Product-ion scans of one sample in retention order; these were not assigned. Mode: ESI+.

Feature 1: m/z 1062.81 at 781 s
639.54 = 4%
657.49 = 11%
959.75 = 13%
977.67 = 100%
995.61 = 20%
1044.66 = 79%

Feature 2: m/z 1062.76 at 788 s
639.48 = 5%
657.51 = 10%
959.66 = 14%
977.69 = 100%
995.63 = 20%
1044.63 = 79%

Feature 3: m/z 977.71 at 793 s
369.27 = 5%
387.17 = 5%
389.41 = 3%
479.34 = 3%
497.47 = 8%
515.50 = 5%
559.59 = 3%
577.64 = 13%
585.62 = 4%
595.58 = 6%
603.54 = 24%
621.51 = 62%
623.58 = 3%
639.57 = 96%
641.62 = 4%
657.63 = 22%
707.54 = 5%
923.71 = 12%
941.72 = 44%
959.71 = 100%

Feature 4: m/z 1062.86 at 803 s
639.53 = 4%
657.55 = 12%
959.67 = 14%
977.67 = 100%
995.62 = 21%
1044.67 = 81%

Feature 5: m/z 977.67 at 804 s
387.35 = 7%
479.55 = 6%
497.39 = 8%
559.58 = 3%
577.51 = 9%
585.52 = 6%
595.42 = 7%
603.57 = 19%
621.63 = 51%
639.60 = 85%
657.55 = 14%
707.56 = 4%
923.76 = 9%
941.78 = 34%
959.78 = 100%

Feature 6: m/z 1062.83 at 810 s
639.52 = 4%
657.49 = 10%
959.77 = 14%
977.71 = 100%
995.59 = 21%
1044.65 = 80%

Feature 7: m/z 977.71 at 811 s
313.23 = 4%
331.32 = 4%
479.44 = 5%
497.49 = 9%
559.65 = 6%
577.56 = 8%
585.65 = 12%
595.69 = 8%
603.57 = 25%
621.61 = 63%
623.60 = 4%
639.59 = 100%
657.64 = 24%
707.63 = 6%
923.78 = 9%
941.69 = 28%
959.73 = 97%

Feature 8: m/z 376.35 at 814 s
209.05 = 21%
210.15 = 3%
219.09 = 3%
275.11 = 8%
292.34 = 13%
293.24 = 82%
302.19 = 100%
358.36 = 29%

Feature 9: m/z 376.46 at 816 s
209.06 = 21%
210.09 = 7%
219.09 = 3%
275.20 = 7%
292.30 = 10%
293.25 = 80%
294.28 = 16%
302.20 = 100%
303.22 = 22%
358.29 = 27%
359.37 = 7%

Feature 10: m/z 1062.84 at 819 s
639.57 = 4%
657.47 = 10%
959.76 = 15%
977.76 = 100%
995.68 = 20%
1044.67 = 77%

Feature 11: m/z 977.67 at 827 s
425.48 = 4%
479.46 = 6%
497.47 = 6%
515.47 = 4%
559.50 = 6%
577.59 = 8%
585.65 = 4%
595.60 = 9%
603.57 = 23%
621.60 = 43%
639.59 = 100%
657.48 = 20%
707.59 = 6%
905.81 = 3%
923.80 = 10%
941.63 = 33%
959.70 = 87%

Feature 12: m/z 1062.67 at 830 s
639.57 = 5%
657.56 = 10%
959.66 = 14%
977.65 = 100%
995.75 = 20%
1043.98 = 7%
1044.68 = 73%

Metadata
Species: Celastrus orbiculatus
Instrument: Thermo LTQ
Study: 20200424 Celastrace orbiculatus CBNU
Repository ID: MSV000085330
